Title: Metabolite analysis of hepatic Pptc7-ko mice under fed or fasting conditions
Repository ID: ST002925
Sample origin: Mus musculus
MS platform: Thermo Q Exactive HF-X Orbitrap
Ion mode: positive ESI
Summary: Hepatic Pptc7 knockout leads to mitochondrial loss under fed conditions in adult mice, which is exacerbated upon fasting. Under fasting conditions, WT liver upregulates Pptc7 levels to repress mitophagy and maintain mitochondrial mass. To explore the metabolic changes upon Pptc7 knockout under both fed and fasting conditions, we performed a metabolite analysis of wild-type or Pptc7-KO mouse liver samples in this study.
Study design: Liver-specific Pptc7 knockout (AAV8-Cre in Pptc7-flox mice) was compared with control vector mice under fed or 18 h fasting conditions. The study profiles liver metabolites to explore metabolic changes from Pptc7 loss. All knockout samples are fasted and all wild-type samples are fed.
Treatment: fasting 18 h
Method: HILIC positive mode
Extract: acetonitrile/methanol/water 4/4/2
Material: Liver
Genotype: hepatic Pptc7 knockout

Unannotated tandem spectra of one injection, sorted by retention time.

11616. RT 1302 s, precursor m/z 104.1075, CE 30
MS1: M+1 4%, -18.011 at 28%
104.1075 100
60.0815 31
58.0659 11
59.0737 1

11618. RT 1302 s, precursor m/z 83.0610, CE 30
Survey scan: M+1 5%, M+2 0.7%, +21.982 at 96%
83.0610 100
56.0502 4

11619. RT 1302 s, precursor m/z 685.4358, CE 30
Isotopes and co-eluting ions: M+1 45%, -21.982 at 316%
685.4361 100
670.4136 1

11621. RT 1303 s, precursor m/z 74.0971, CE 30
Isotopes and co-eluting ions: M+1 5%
74.0971 100
57.0455 21
56.0502 18
57.0342 9
70.0658 1
57.0707 1

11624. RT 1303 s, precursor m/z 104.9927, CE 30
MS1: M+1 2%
61.0848 100
86.0123 70
58.9367 64

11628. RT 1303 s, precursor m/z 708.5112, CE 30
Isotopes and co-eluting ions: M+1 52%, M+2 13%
495.2659 100
551.3286 51
439.2034 16
607.3906 10

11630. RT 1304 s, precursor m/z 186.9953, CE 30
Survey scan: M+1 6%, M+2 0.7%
104.9928 100

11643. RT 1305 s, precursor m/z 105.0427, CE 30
85.8931 100
83.9501 86
72.9750 79
91.0605 72
50.9158 70
88.0830 68

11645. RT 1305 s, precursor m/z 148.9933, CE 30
121.0287 100
107.9674 24
121.0397 22
108.0445 21

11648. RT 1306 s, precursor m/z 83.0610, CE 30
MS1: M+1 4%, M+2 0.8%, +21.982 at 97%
83.0610 100
56.0502 4

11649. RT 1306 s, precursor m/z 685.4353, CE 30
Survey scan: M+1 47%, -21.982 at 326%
685.4358 100

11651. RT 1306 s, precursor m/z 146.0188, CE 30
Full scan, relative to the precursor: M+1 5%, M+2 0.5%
121.1242 100
